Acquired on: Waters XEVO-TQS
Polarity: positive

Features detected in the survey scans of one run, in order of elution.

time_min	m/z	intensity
4.83	140.823	3.0e6
4.83	172.890	2.7e6
4.83	88.211	2.5e6
4.85	177.306	3.7e6
4.85	143.832	3.6e6
4.85	300.388	3.4e6
4.85	118.806	2.7e6
4.86	98.132	3.1e6
4.88	157.081	2.8e6
4.90	140.759	3.2e6
4.91	115.861	3.7e6
4.91	143.063	3.4e6
4.91	226.846	3.2e6
4.93	99.284	3.7e6
4.93	98.196	2.7e6
4.95	143.255	3.4e6
4.95	156.697	3.1e6
4.95	87.763	2.5e6
4.96	142.487	3.8e6
4.96	145.048	3.2e6
4.96	198.812	2.8e6
4.96	88.019	2.7e6
4.98	123.606	3.7e6
4.98	96.404	3.4e6
4.98	282.531	3.2e6
4.98	100.052	3.1e6
4.98	163.417	2.6e6
5.00	111.317	3.5e6
5.00	173.018	3.2e6
5.00	200.284	2.5e6
5.01	97.684	3.7e6
5.01	180.378	3.5e6
5.01	130.006	3.4e6
5.01	117.525	2.8e6
5.01	190.683	2.5e6
5.03	226.910	3.3e6
5.03	129.814	3.3e6
5.03	143.511	2.5e6
5.05	141.399	3.8e6
5.06	117.781	3.2e6
5.06	164.313	3.1e6
5.06	199.452	3.0e6
5.08	140.951	3.2e6
5.08	199.132	2.9e6
5.08	178.970	2.9e6
5.08	160.409	2.6e6
5.10	283.043	3.7e6
5.10	140.823	3.6e6
5.10	128.278	3.5e6
5.10	143.576	2.7e6
5.10	140.695	2.5e6
5.10	112.853	2.5e6
5.11	97.556	3.2e6
5.11	123.670	3.1e6
5.11	173.146	3.0e6
5.11	60.497	2.9e6
5.13	149.912	3.5e6
5.13	115.797	3.4e6
5.13	282.659	3.2e6
5.15	143.768	3.5e6
5.15	159.257	3.0e6
5.16	84.883	3.7e6
5.16	150.104	3.7e6
5.18	162.393	3.8e6
5.18	190.875	3.1e6
5.18	74.322	2.8e6
5.20	148.376	3.3e6
5.20	226.974	3.1e6
5.20	103.892	3.0e6
5.20	99.988	2.8e6
5.20	140.631	2.8e6
5.21	130.006	2.7e6
5.23	144.664	3.6e6
5.23	226.782	2.9e6
5.23	177.882	2.8e6
5.23	199.004	2.7e6
5.23	143.960	2.6e6
5.23	140.951	2.5e6
5.25	227.102	3.4e6
5.25	104.148	2.9e6
5.25	149.592	2.9e6
5.25	161.561	2.9e6
5.26	97.620	3.5e6
5.26	96.404	3.1e6
5.26	142.295	3.1e6
5.28	198.748	3.3e6
5.28	95.380	3.1e6
5.28	164.313	2.8e6
5.30	226.718	3.5e6
5.30	130.198	3.4e6
5.30	117.461	3.1e6
5.30	149.656	2.9e6
5.30	172.762	2.8e6
5.31	121.302	3.5e6
5.31	227.166	3.2e6
5.33	199.452	3.7e6
5.33	96.276	3.3e6
5.33	163.289	3.3e6
5.33	150.040	3.2e6
5.33	98.196	2.9e6
5.33	58.449	2.9e6
5.33	116.053	2.7e6
5.35	115.989	3.4e6
5.35	184.347	3.3e6
5.36	164.249	3.5e6
5.36	143.191	3.4e6
5.36	117.653	3.3e6
5.36	191.003	3.1e6
5.36	144.792	3.1e6
5.36	88.083	3.0e6
5.36	115.669	2.8e6
5.36	282.531	2.3e6
5.38	199.004	3.2e6
5.40	161.369	3.7e6
5.40	198.876	3.6e6
5.40	148.376	3.2e6
5.41	164.377	3.7e6
5.41	162.393	3.6e6
5.41	123.798	3.5e6
5.41	161.561	3.3e6
5.41	145.176	3.0e6
5.41	149.848	3.0e6
5.41	172.954	2.9e6
5.41	112.853	2.8e6
5.43	283.235	3.5e6
5.43	97.812	3.4e6
5.43	198.684	2.7e6
5.45	180.378	3.4e6
5.45	110.485	2.8e6
5.45	141.015	2.5e6
5.46	161.433	3.8e6
5.46	143.255	3.3e6
5.46	117.589	3.2e6
5.46	116.117	2.3e6
5.48	142.487	3.6e6
5.51	87.763	3.3e6
5.51	97.556	3.0e6
5.53	116.053	3.7e6
5.53	115.733	2.7e6
5.53	58.449	2.6e6
5.55	159.257	3.7e6
5.55	117.781	3.6e6
5.55	163.417	3.5e6
5.55	119.318	3.0e6
5.56	118.934	3.4e6
5.56	278.946	3.2e6
5.56	140.823	3.1e6
5.56	117.461	2.7e6
5.56	159.769	2.7e6
5.56	143.576	2.6e6
5.58	143.960	3.6e6
5.58	143.768	3.0e6
5.58	172.826	2.8e6
5.58	142.295	2.7e6
5.58	172.954	2.7e6
5.60	162.201	3.5e6
5.60	98.324	3.5e6
5.60	300.388	3.3e6
5.60	150.104	2.8e6
5.61	161.625	3.7e6
5.61	130.006	3.0e6
5.61	118.806	2.6e6
5.63	198.620	2.9e6
5.65	141.015	3.5e6
5.65	144.600	3.5e6
5.65	145.048	3.5e6
5.65	127.510	3.3e6
5.68	162.137	3.8e6
5.68	193.884	3.3e6
5.68	59.345	2.9e6
5.68	198.876	2.9e6
5.68	149.464	2.9e6
5.68	172.890	2.6e6
5.70	184.283	3.2e6
5.70	98.196	3.1e6
5.70	226.782	2.5e6
5.70	133.015	2.5e6
5.71	180.378	3.7e6
5.71	140.695	3.3e6
5.71	179.162	2.2e6
5.73	143.896	3.4e6
5.73	218.910	3.1e6
5.73	116.117	2.8e6
5.73	163.353	2.8e6
5.75	99.284	3.5e6
5.75	97.620	3.4e6
5.75	161.561	2.6e6
5.76	282.595	3.8e6
5.76	116.053	3.0e6
5.78	127.574	3.5e6
5.78	121.430	3.1e6
5.80	96.468	3.5e6
5.80	199.388	3.3e6
5.80	115.797	2.7e6
5.81	148.376	3.6e6
5.81	61.201	3.4e6
5.81	58.449	3.4e6
5.81	123.478	3.3e6
5.81	199.004	3.1e6
5.81	115.989	3.0e6
5.81	121.302	2.5e6
5.83	227.102	3.5e6
5.83	128.278	2.5e6
5.83	129.814	2.3e6
5.85	160.409	3.5e6
5.85	88.147	3.3e6
5.86	123.670	3.7e6
5.86	123.606	3.1e6
5.86	278.690	3.0e6
5.88	144.984	3.5e6
5.88	133.911	3.0e6
5.88	118.742	2.2e6
5.90	156.889	3.5e6
5.90	125.014	3.2e6
5.92	118.934	3.7e6
5.92	149.848	3.4e6
5.92	148.376	3.4e6
5.92	181.275	3.3e6
5.92	87.955	3.1e6
5.93	144.728	3.4e6
5.93	124.182	3.0e6
5.93	144.152	2.9e6
5.93	56.016	2.8e6
5.93	144.024	2.8e6
5.93	283.235	2.5e6
5.95	144.856	3.4e6
5.95	96.276	3.4e6
5.95	143.191	3.2e6
5.95	123.542	3.1e6
5.95	115.669	3.0e6
5.95	132.759	3.0e6
5.95	227.038	2.9e6
5.98	140.759	3.8e6
5.98	143.639	3.2e6
5.98	159.257	2.9e6
6.00	150.104	3.7e6
6.00	161.497	3.5e6
6.00	133.847	3.3e6
6.00	87.763	3.2e6
6.00	84.947	2.8e6
6.02	282.595	3.7e6
6.02	104.148	3.0e6
6.02	143.960	2.9e6
6.03	162.201	3.3e6
6.03	145.176	3.0e6
6.05	117.653	3.5e6
6.05	172.762	3.4e6
6.05	183.451	3.3e6
6.05	144.536	3.2e6
6.05	97.556	3.1e6
6.07	150.040	3.7e6
6.07	173.018	3.3e6
6.07	226.846	3.0e6
6.07	143.768	3.0e6
6.08	160.409	3.7e6
6.08	144.088	3.4e6
6.08	181.275	3.0e6
6.08	143.832	2.6e6
6.10	133.719	3.7e6
6.10	58.449	3.5e6
6.10	129.686	3.5e6
6.10	199.452	3.4e6
6.10	142.295	3.0e6
6.10	183.387	2.6e6
6.12	140.887	2.9e6
6.12	173.146	2.8e6
6.13	118.165	3.6e6
6.13	199.388	3.3e6
6.13	143.639	2.8e6
6.13	116.053	2.6e6
6.15	198.812	3.3e6
6.15	140.951	3.0e6
6.15	98.196	2.6e6
6.17	148.376	3.4e6
6.17	130.006	2.9e6
6.17	162.265	2.6e6
6.18	149.272	3.8e6
6.18	149.912	3.6e6
6.18	149.976	3.4e6
6.18	199.004	3.4e6
6.18	87.379	2.7e6
6.20	103.828	2.9e6
6.22	226.974	3.4e6
6.23	192.603	3.5e6
6.25	97.748	3.7e6
6.25	98.324	3.6e6
6.25	227.038	3.6e6
6.25	198.684	2.8e6
6.25	194.012	2.8e6
6.25	60.561	2.8e6
6.25	133.591	2.5e6
6.27	150.168	2.7e6
6.28	118.806	3.1e6
6.28	143.255	3.0e6
6.28	160.089	2.8e6
6.28	99.284	2.8e6
6.30	149.592	3.5e6
6.30	218.717	3.0e6
6.30	129.622	2.9e6
6.30	226.654	2.7e6
6.30	143.896	2.6e6
6.30	112.725	2.6e6
6.32	142.487	3.7e6
6.32	177.818	2.7e6
6.32	112.917	2.7e6
6.32	182.043	2.7e6
6.32	256.545	2.5e6
6.33	124.118	3.7e6
6.33	110.485	3.6e6
6.33	227.102	3.4e6
6.33	144.792	3.0e6
6.33	115.669	2.7e6
6.35	200.220	3.3e6
6.35	129.878	3.2e6
6.35	183.451	3.1e6
6.35	150.232	3.0e6
6.35	142.423	2.6e6
6.37	97.620	3.8e6
6.37	282.531	3.4e6
6.37	181.275	3.3e6
6.37	144.536	3.2e6
6.37	219.038	3.0e6
6.38	198.940	3.3e6
6.40	117.461	3.0e6
6.40	219.166	2.8e6
6.40	115.861	2.7e6
6.42	256.737	2.7e6
6.43	102.164	2.7e6
6.45	161.625	3.7e6
6.45	150.168	3.6e6
6.45	140.823	3.4e6
6.45	198.876	3.4e6
6.45	143.960	3.3e6
6.45	124.182	3.1e6
6.45	130.134	2.7e6
6.45	198.620	2.7e6
6.47	140.375	3.7e6
6.47	144.792	3.1e6
6.47	59.345	2.9e6
6.47	164.249	2.8e6
6.47	150.040	2.6e6
6.47	147.992	2.4e6
6.48	163.289	3.0e6
6.48	193.884	2.4e6
6.50	172.890	3.1e6
6.52	117.717	3.6e6
6.52	149.848	3.2e6
6.52	121.302	2.9e6
6.53	101.716	3.3e6
6.53	159.257	3.3e6
6.53	160.409	3.1e6
6.53	104.020	2.6e6
6.53	142.487	2.5e6
6.55	144.920	3.7e6
6.55	115.925	3.5e6
6.55	283.235	3.1e6
6.55	99.284	2.8e6
6.57	117.589	2.8e6
6.58	149.592	2.9e6
6.58	141.143	2.8e6
6.60	117.461	3.6e6
6.60	130.006	3.4e6
6.60	145.112	3.3e6
6.60	218.846	3.2e6
6.60	177.370	2.9e6
6.60	88.147	2.8e6
6.62	60.561	3.5e6
6.62	199.004	3.3e6
6.62	142.295	3.1e6
6.62	132.951	2.7e6
6.63	123.542	3.5e6
6.63	184.283	3.3e6
6.63	227.166	2.9e6
6.63	129.686	2.8e6
6.63	119.126	2.8e6
6.63	118.806	2.5e6
6.65	150.104	3.4e6
6.65	98.196	3.4e6
6.65	115.861	3.3e6
6.65	218.717	3.2e6
6.65	226.782	2.6e6
6.65	278.690	2.4e6
6.67	115.989	3.2e6
6.67	193.243	3.0e6
6.67	129.814	3.0e6
6.67	144.600	2.8e6
6.70	162.201	3.7e6
6.70	163.417	3.3e6
6.70	98.324	3.0e6
6.70	181.275	2.6e6
6.72	143.896	3.4e6
6.72	123.798	3.4e6
6.73	100.116	3.5e6
6.73	149.784	3.2e6
6.73	198.876	3.1e6
6.73	116.181	3.0e6
6.75	115.797	3.5e6
6.75	142.551	3.0e6
6.75	148.376	2.9e6
6.75	134.103	2.9e6
